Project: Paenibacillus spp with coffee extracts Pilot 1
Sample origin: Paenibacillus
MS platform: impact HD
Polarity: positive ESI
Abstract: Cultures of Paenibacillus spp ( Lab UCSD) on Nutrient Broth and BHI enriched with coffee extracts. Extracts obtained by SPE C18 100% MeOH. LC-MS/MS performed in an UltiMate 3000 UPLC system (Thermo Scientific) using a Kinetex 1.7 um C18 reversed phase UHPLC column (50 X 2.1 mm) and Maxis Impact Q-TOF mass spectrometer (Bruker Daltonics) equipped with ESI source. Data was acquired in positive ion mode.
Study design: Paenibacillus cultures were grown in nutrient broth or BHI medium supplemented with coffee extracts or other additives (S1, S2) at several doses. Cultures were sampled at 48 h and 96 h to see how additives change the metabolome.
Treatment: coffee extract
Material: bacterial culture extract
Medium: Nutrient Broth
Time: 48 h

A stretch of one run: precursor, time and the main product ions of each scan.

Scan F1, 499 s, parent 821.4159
peaks <- data.frame(x = c(687.4437, 686.4404, 685.4375, 158.1312),
  intensity = c(12, 52, 100, 9))

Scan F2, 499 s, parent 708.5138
peaks <- data.frame(x = c(664.4579, 663.4518, 609.3911, 608.3975, 607.3909, 552.3279, 551.3276, 497.2718, 496.2666, 495.2657, 440.2059, 439.1975, 104.9632),
  intensity = c(27, 49, 9, 34, 86, 37, 100, 6, 29, 86, 5, 17, 6))

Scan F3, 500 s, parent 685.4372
peaks <- data.frame(x = c(685.4365),
  intensity = c(100))

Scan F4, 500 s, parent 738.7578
peaks <- data.frame(x = c(738.7559, 736.4982, 736.2840, 736.0900, 735.8900, 735.4974, 735.1057, 724.4983, 724.2452, 723.9897, 685.4347, 679.4662, 641.9479, 612.4255, 583.8926, 583.3931, 554.3727, 525.3487, 496.3327, 473.9717, 467.3034, 454.9587, 447.2894, 438.7794, 438.2779, 435.2769, 409.2599, 380.2359),
  intensity = c(100, 2, 2, 2, 1, 2, 2, 2, 3, 2, 3, 1, 1, 1, 1, 2, 2, 2, 1, 1, 2, 2, 1, 2, 2, 1, 2, 1))

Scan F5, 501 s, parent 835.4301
peaks <- data.frame(x = c(687.4429, 686.4407, 685.4373),
  intensity = c(10, 50, 100))

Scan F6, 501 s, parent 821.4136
peaks <- data.frame(x = c(687.4443, 686.4408, 685.4366, 158.1319),
  intensity = c(10, 43, 100, 8))

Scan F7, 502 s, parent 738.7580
peaks <- data.frame(x = c(738.7561, 736.2868, 735.5059, 735.3063, 735.1066, 724.7457, 724.5006, 724.2522, 724.0043, 699.9750, 699.4850, 685.4316, 679.4630, 670.4539, 641.9355, 641.4349, 612.9102, 612.4178, 583.3906, 554.3655, 513.0085, 512.6701, 496.3257, 435.2823, 415.9293, 409.2599, 389.2415, 74.0636),
  intensity = c(100, 1, 1, 2, 2, 1, 3, 4, 2, 2, 1, 2, 1, 2, 2, 2, 2, 2, 2, 2, 1, 1, 2, 1, 1, 1, 1, 2))

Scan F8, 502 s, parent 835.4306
peaks <- data.frame(x = c(687.4415, 686.4407, 685.4364),
  intensity = c(11, 51, 100))

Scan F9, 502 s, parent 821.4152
peaks <- data.frame(x = c(687.4465, 686.4405, 685.4380, 158.1328),
  intensity = c(11, 48, 100, 8))

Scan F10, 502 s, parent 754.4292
peaks <- data.frame(x = c(739.2612, 739.0056, 738.7567, 738.5092, 687.4430, 686.4398, 685.4373),
  intensity = c(4, 9, 10, 5, 9, 34, 100))

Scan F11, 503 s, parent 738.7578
peaks <- data.frame(x = c(738.7579, 736.4946, 735.3052, 724.7463, 724.4976, 724.2466, 723.9908, 699.9863, 685.4337, 679.4713, 670.9538, 670.4634, 641.4437, 629.1037, 612.9146, 612.4078, 583.3926, 554.8732, 554.3722, 525.3427, 519.2618, 496.3197, 493.3254, 467.3009, 415.9307, 409.2649, 389.2479, 380.2384),
  intensity = c(100, 1, 2, 1, 3, 3, 3, 1, 5, 2, 2, 2, 2, 1, 2, 2, 2, 2, 2, 1, 1, 2, 2, 4, 2, 3, 1, 4))

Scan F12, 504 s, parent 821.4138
peaks <- data.frame(x = c(687.4440, 686.4407, 685.4369, 158.1314),
  intensity = c(10, 49, 100, 5))

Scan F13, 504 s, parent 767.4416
peaks <- data.frame(x = c(764.5293, 764.2739, 687.4434, 686.4398, 685.4368, 103.1027, 102.0991),
  intensity = c(4, 6, 11, 49, 100, 5, 22))

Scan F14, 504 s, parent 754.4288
peaks <- data.frame(x = c(739.0073, 738.7563, 738.5078, 687.4442, 686.4404, 685.4366),
  intensity = c(5, 7, 5, 10, 36, 100))

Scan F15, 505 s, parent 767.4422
peaks <- data.frame(x = c(764.5267, 764.2699, 753.5176, 753.2684, 687.4424, 686.4404, 685.4373, 102.0988),
  intensity = c(5, 6, 5, 6, 11, 53, 100, 30))

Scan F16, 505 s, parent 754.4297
peaks <- data.frame(x = c(739.2574, 739.0085, 738.7571, 738.5072, 687.4440, 686.4400, 685.4367),
  intensity = c(4, 6, 9, 6, 10, 36, 100))

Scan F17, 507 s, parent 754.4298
peaks <- data.frame(x = c(739.2602, 739.0101, 738.7571, 738.5067, 687.4439, 686.4404, 685.4379),
  intensity = c(5, 9, 12, 8, 9, 37, 100))

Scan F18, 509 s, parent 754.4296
peaks <- data.frame(x = c(739.2590, 739.0099, 738.7588, 738.5076, 687.4449, 686.4406, 685.4377),
  intensity = c(5, 10, 12, 9, 9, 32, 100))

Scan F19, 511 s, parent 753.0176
peaks <- data.frame(x = c(753.0178, 750.5178, 750.2641, 750.0171, 749.7637, 749.5117, 739.5129, 739.2621, 739.0084, 738.7574, 738.5050, 687.4462, 686.4403, 685.4366, 88.0814),
  intensity = c(34, 7, 14, 19, 23, 12, 6, 14, 28, 29, 18, 11, 52, 100, 8))

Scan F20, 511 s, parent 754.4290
peaks <- data.frame(x = c(739.5125, 739.2599, 739.0098, 738.7552, 738.5074, 687.4436, 686.4413, 685.4382),
  intensity = c(6, 12, 25, 24, 15, 8, 33, 100))

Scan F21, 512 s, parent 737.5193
peaks <- data.frame(x = c(735.8936, 735.2966, 735.1102, 734.9064, 734.7032, 724.2442, 699.4762, 670.9563, 670.4532, 641.9366, 641.4310, 612.4137, 583.3986, 554.8713, 554.3644, 525.3483, 519.2670, 496.3226, 487.3190, 467.8024, 467.3019, 438.7829, 438.2785, 435.2817, 415.9343, 409.2646, 254.9720, 186.1033),
  intensity = c(64, 97, 43, 62, 53, 75, 49, 45, 47, 57, 70, 72, 64, 72, 69, 100, 53, 54, 52, 46, 63, 42, 66, 46, 46, 54, 49, 43))

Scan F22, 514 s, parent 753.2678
peaks <- data.frame(x = c(753.2668, 750.7653, 750.5137, 750.2657, 750.0150, 749.7625, 749.5114, 739.7564, 739.5126, 739.2590, 739.0071, 738.7549, 738.5051, 687.4421, 686.4400, 685.4352, 583.8932, 438.2814, 435.2809, 88.0811),
  intensity = c(100, 4, 12, 25, 36, 31, 12, 6, 14, 28, 60, 50, 33, 8, 39, 67, 3, 3, 3, 10))

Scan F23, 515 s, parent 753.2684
peaks <- data.frame(x = c(753.2678, 750.7601, 750.5192, 750.2653, 750.0129, 749.7662, 749.5120, 739.7642, 739.5100, 739.2575, 739.0073, 738.7571, 738.5063, 699.4770, 687.4412, 686.4390, 685.4358, 670.4490, 467.3020, 438.2808, 415.9298, 409.2593, 88.0813),
  intensity = c(100, 7, 11, 25, 37, 27, 13, 3, 17, 34, 49, 58, 34, 3, 8, 36, 56, 4, 2, 3, 3, 3, 7))

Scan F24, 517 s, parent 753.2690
peaks <- data.frame(x = c(753.2696, 750.7670, 750.5200, 750.2672, 750.0151, 749.7643, 749.5166, 740.0078, 739.7619, 739.5115, 739.2603, 739.0083, 738.7573, 738.5097, 687.4444, 686.4391, 685.4350, 670.4513, 612.4128, 583.3948, 577.4837, 554.3715, 525.3439, 496.8244, 496.3267, 473.9722, 88.0820),
  intensity = c(100, 3, 13, 20, 38, 31, 10, 2, 6, 11, 33, 50, 60, 31, 5, 22, 47, 3, 2, 4, 2, 4, 2, 2, 3, 3, 7))

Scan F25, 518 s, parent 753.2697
peaks <- data.frame(x = c(753.2677, 750.7670, 750.5195, 750.2683, 750.0153, 749.7642, 749.5152, 739.7609, 739.5097, 739.2628, 739.0092, 738.7575, 738.5069, 687.4406, 686.4404, 685.4376, 525.3447, 496.8208, 474.3130, 447.2871, 88.0814),
  intensity = c(100, 3, 9, 21, 29, 31, 11, 4, 11, 29, 52, 58, 31, 7, 22, 44, 2, 2, 2, 3, 7))

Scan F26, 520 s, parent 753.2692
peaks <- data.frame(x = c(753.2702, 750.7648, 750.5176, 750.2653, 750.0131, 749.7642, 749.5129, 739.7596, 739.5079, 739.2582, 739.0104, 738.7576, 738.5078, 699.4698, 687.4476, 686.4427, 685.4380, 612.4149, 438.2831, 409.2590, 88.0820),
  intensity = c(100, 6, 12, 19, 32, 29, 9, 3, 15, 37, 49, 69, 29, 3, 6, 22, 42, 3, 3, 4, 8))

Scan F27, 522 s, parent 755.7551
peaks <- data.frame(x = c(754.0216, 753.7700, 753.5199, 753.2685, 753.0176, 752.7664, 739.7563, 739.5110, 739.2603, 739.0100, 738.7573, 738.5095, 687.4460, 686.4410, 685.4362),
  intensity = c(23, 47, 85, 100, 49, 7, 6, 11, 23, 38, 45, 24, 4, 16, 30))

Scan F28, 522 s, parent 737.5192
peaks <- data.frame(x = c(737.5127, 735.7072, 735.5204, 735.1053, 734.8970, 734.7096, 728.5037, 699.4719, 670.9513, 670.4574, 641.4303, 612.9130, 583.8940, 583.3939, 554.3640, 525.3419, 496.3246, 493.3241, 473.9770, 467.3030, 454.9646, 447.2863, 438.7870, 438.2826, 435.2780, 415.9340, 409.2632, 371.2314),
  intensity = c(53, 64, 50, 68, 91, 75, 45, 100, 65, 87, 66, 60, 58, 60, 55, 72, 55, 53, 58, 71, 54, 44, 54, 62, 73, 66, 60, 48))

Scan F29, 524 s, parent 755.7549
peaks <- data.frame(x = c(754.0197, 753.7693, 753.5193, 753.2693, 753.0182, 752.7659, 752.5161, 739.5078, 739.2600, 739.0082, 738.7579, 738.5083, 686.4393, 685.4365),
  intensity = c(24, 58, 84, 100, 60, 6, 5, 13, 26, 35, 39, 27, 16, 28))

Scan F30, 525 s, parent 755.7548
peaks <- data.frame(x = c(754.0217, 753.7694, 753.5197, 753.2691, 753.0175, 752.7618, 739.7621, 739.5065, 739.2610, 739.0089, 738.7573, 738.5057, 686.4407, 685.4369),
  intensity = c(22, 50, 76, 100, 54, 8, 5, 9, 23, 38, 40, 25, 12, 26))

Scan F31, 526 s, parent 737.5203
peaks <- data.frame(x = c(735.8880, 734.8987, 724.4998, 679.4580, 670.4560, 641.9384, 612.9139, 612.4128, 583.3912, 554.8684, 554.3767, 525.8469, 525.3456, 519.2542, 496.8205, 496.3298, 493.6558, 474.3078, 467.8035, 467.3030, 454.9661, 438.2839, 435.2860, 415.9339, 409.2599, 380.2373, 186.1017, 172.9614),
  intensity = c(49, 47, 50, 43, 56, 45, 50, 83, 64, 50, 54, 50, 74, 44, 40, 66, 41, 40, 58, 71, 43, 62, 51, 43, 100, 77, 41, 49))

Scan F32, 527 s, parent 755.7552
peaks <- data.frame(x = c(754.0227, 753.7700, 753.5184, 753.2690, 753.0159, 752.7667, 752.5122, 739.5097, 739.2594, 739.0078, 738.7579, 738.5059, 686.4412, 685.4376),
  intensity = c(29, 62, 93, 100, 62, 7, 5, 17, 29, 40, 45, 32, 15, 28))

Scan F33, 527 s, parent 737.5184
peaks <- data.frame(x = c(735.5110, 735.3065, 735.1005, 734.8985, 724.2496, 699.4666, 679.4656, 670.4524, 641.4337, 612.9158, 612.4077, 583.3854, 555.3759, 554.8715, 554.3634, 525.3475, 496.3276, 474.3111, 473.9746, 467.3014, 447.2886, 438.2826, 416.2658, 409.7592, 409.2582, 380.2421, 313.1916, 254.9655),
  intensity = c(51, 73, 100, 59, 43, 34, 37, 35, 72, 46, 47, 45, 34, 36, 38, 79, 70, 33, 48, 60, 45, 65, 35, 45, 48, 68, 46, 36))

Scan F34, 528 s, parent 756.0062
peaks <- data.frame(x = c(754.2711, 754.0198, 753.7693, 753.5189, 753.2687, 753.0167, 752.7664, 752.5039, 739.5107, 739.2584, 739.0074, 738.7565, 738.5060, 686.4405, 685.4368),
  intensity = c(11, 31, 59, 92, 100, 72, 7, 5, 11, 26, 43, 52, 29, 12, 25))

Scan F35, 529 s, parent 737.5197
peaks <- data.frame(x = c(735.9022, 735.5075, 735.3052, 735.2505, 735.1028, 735.0006, 734.8984, 734.6854, 699.4780, 641.9385, 641.4368, 612.9158, 612.4174, 583.3856, 525.3447, 519.2527, 496.3322, 493.3227, 473.9710, 467.8084, 467.3045, 438.7870, 438.2824, 416.2692, 415.9327, 409.2565, 186.1031, 175.1128),
  intensity = c(57, 72, 94, 59, 100, 51, 63, 50, 58, 57, 99, 53, 95, 60, 71, 52, 83, 80, 57, 78, 94, 49, 84, 52, 51, 59, 70, 56))

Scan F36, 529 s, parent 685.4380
peaks <- data.frame(x = c(685.4373),
  intensity = c(100))

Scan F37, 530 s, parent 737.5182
peaks <- data.frame(x = c(735.7080, 735.5005, 735.3036, 735.1080, 734.9042, 728.4915, 670.9492, 670.4606, 641.9387, 612.9153, 612.4160, 583.3921, 554.8677, 554.3674, 551.3675, 525.3449, 519.2583, 496.8377, 496.3244, 473.9730, 467.3062, 447.2845, 438.2898, 435.2784, 409.7643, 409.2632, 313.1892, 273.1718),
  intensity = c(33, 56, 33, 54, 71, 53, 34, 50, 36, 32, 51, 53, 38, 87, 40, 78, 45, 42, 62, 41, 100, 37, 46, 47, 44, 63, 33, 32))

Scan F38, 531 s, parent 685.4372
peaks <- data.frame(x = c(685.4360),
  intensity = c(100))

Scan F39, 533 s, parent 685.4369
peaks <- data.frame(x = c(685.4370),
  intensity = c(100))

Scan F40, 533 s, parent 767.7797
peaks <- data.frame(x = c(767.7751, 765.5186, 765.2782, 765.0275, 764.7740, 764.5236, 764.2762, 764.0239, 754.0134, 753.7731, 753.5204, 753.2664, 753.0161, 752.7689, 752.5185, 750.2606, 750.0172, 749.7648, 749.5128, 739.2510, 739.0108, 738.7544, 738.5029, 687.4478, 686.4407, 685.4354, 612.4128, 102.0986),
  intensity = c(67, 14, 11, 30, 53, 100, 64, 29, 27, 42, 63, 88, 52, 13, 11, 17, 13, 19, 17, 12, 18, 32, 10, 9, 28, 42, 7, 24))

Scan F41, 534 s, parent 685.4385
peaks <- data.frame(x = c(685.4380),
  intensity = c(100))

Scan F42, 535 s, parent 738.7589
peaks <- data.frame(x = c(738.7589, 736.2935, 736.0972, 735.3046, 735.1024, 699.9797, 699.4804, 679.4636, 670.9598, 670.4585, 641.4383, 612.9094, 612.4249, 583.8923, 583.3882, 554.3718, 525.8470, 525.3513, 496.3230, 493.3223, 473.9795, 467.3104, 454.9613, 435.2801, 409.2623, 380.2373, 186.1059, 99.0526),
  intensity = c(100, 1, 1, 1, 1, 1, 1, 2, 1, 1, 2, 1, 2, 2, 1, 1, 1, 1, 2, 2, 1, 3, 1, 2, 2, 2, 2, 1))

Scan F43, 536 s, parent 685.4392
peaks <- data.frame(x = c(685.4379),
  intensity = c(100))

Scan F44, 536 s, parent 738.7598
peaks <- data.frame(x = c(738.7582, 736.4915, 736.2883, 736.0940, 735.5067, 735.3042, 735.1006, 728.5012, 724.5034, 699.9824, 670.4524, 641.9352, 641.4367, 612.4100, 583.8924, 583.3926, 554.8697, 554.3701, 519.2632, 496.8258, 467.8042, 467.3071, 438.2824, 435.2797, 409.2604, 380.2439, 157.0811, 117.0651),
  intensity = c(100, 1, 2, 2, 1, 1, 1, 1, 1, 1, 2, 1, 2, 1, 1, 2, 1, 1, 1, 1, 2, 2, 2, 2, 3, 1, 1, 1))

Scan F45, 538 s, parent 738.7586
peaks <- data.frame(x = c(738.7577, 736.4924, 736.2875, 735.5054, 735.3037, 735.1065, 724.2422, 699.9746, 699.4755, 670.9598, 670.4521, 641.4388, 612.4169, 584.3934, 583.8948, 554.8745, 554.3720, 525.3464, 519.2628, 496.8289, 496.3295, 493.3297, 467.3039, 447.2896, 438.7827, 438.2821, 409.2600, 117.0645),
  intensity = c(100, 1, 1, 2, 1, 1, 1, 2, 1, 1, 1, 1, 1, 1, 1, 1, 1, 1, 2, 2, 2, 1, 1, 1, 1, 2, 2, 1))

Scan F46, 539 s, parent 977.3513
peaks <- data.frame(x = c(977.3483, 974.1527, 941.9135, 933.6309, 925.6432, 845.5739, 670.4527, 641.9282, 612.9092, 612.4086, 554.8661, 554.3637, 525.8610, 525.3437, 496.8311, 496.3090, 467.3052, 438.2780, 409.2628, 389.2447, 371.2249, 311.1358, 273.1770, 254.9651),
  intensity = c(100, 7, 5, 5, 5, 6, 7, 6, 9, 11, 5, 13, 5, 8, 7, 5, 10, 11, 10, 5, 7, 5, 6, 6))

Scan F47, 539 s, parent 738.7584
peaks <- data.frame(x = c(738.7570, 736.4973, 736.2810, 736.1006, 735.9159, 735.7090, 735.5065, 735.3083, 728.5075, 670.9669, 670.4504, 641.4291, 612.9097, 612.4098, 583.8968, 583.3828, 554.8723, 554.3682, 551.7012, 525.3521, 519.2574, 512.6783, 473.9759, 467.3007, 438.2832, 435.9450, 415.9323, 409.2621),
  intensity = c(100, 2, 1, 1, 1, 1, 1, 2, 1, 1, 1, 1, 1, 1, 1, 1, 1, 3, 1, 2, 2, 1, 1, 3, 1, 1, 1, 2))

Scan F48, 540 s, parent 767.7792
peaks <- data.frame(x = c(767.7780, 765.5164, 765.2764, 765.0286, 764.7795, 764.5219, 764.2758, 764.0244, 754.0217, 753.7679, 753.5195, 753.2657, 753.0183, 750.2678, 750.0176, 749.7637, 749.5185, 739.5010, 739.2650, 739.0121, 738.7576, 738.5065, 686.4416, 685.4355, 670.4567, 615.5773, 172.9588, 102.0979),
  intensity = c(73, 12, 10, 19, 61, 74, 81, 28, 19, 48, 80, 100, 50, 10, 24, 18, 14, 6, 8, 27, 40, 18, 21, 46, 6, 6, 5, 13))

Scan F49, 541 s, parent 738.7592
peaks <- data.frame(x = c(738.7583, 736.2928, 736.0963, 735.5081, 735.3083, 735.1101, 734.9113, 724.2499, 699.9872, 641.9351, 641.4358, 612.4122, 583.8911, 583.3885, 554.8740, 554.3700, 525.3478, 519.2599, 496.8300, 496.3323, 467.3056, 447.2896, 438.2836, 435.2816, 415.9372, 409.2626, 380.2371, 186.1034),
  intensity = c(100, 1, 1, 1, 1, 2, 1, 1, 1, 1, 2, 1, 1, 1, 2, 2, 2, 2, 1, 1, 2, 1, 1, 1, 1, 2, 2, 1))

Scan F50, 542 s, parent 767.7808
peaks <- data.frame(x = c(767.7797, 765.5211, 765.4271, 765.2744, 765.0310, 764.7794, 764.5253, 764.2781, 764.0261, 754.2783, 754.0219, 753.7714, 753.5181, 753.2692, 753.0207, 750.2654, 750.0135, 749.7673, 749.5197, 739.2567, 739.0089, 738.7571, 738.5076, 728.4955, 687.4436, 686.4398, 685.4418, 102.0999),
  intensity = c(79, 7, 9, 14, 45, 56, 82, 81, 32, 9, 21, 39, 86, 100, 59, 7, 13, 18, 8, 10, 20, 23, 17, 7, 10, 20, 44, 18))

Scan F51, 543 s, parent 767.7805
peaks <- data.frame(x = c(767.7820, 766.0971, 765.9111, 765.5176, 765.4317, 765.2769, 765.0271, 764.7777, 764.5266, 764.2778, 764.0245, 754.0281, 753.7742, 753.5229, 753.2693, 753.0129, 752.7593, 750.2762, 750.0174, 749.7632, 749.5096, 739.2663, 739.0112, 738.7578, 738.5086, 686.4461, 685.4370, 102.0995),
  intensity = c(100, 8, 9, 16, 10, 16, 31, 48, 72, 86, 24, 40, 50, 82, 87, 40, 12, 12, 21, 21, 9, 20, 31, 31, 32, 21, 48, 26))
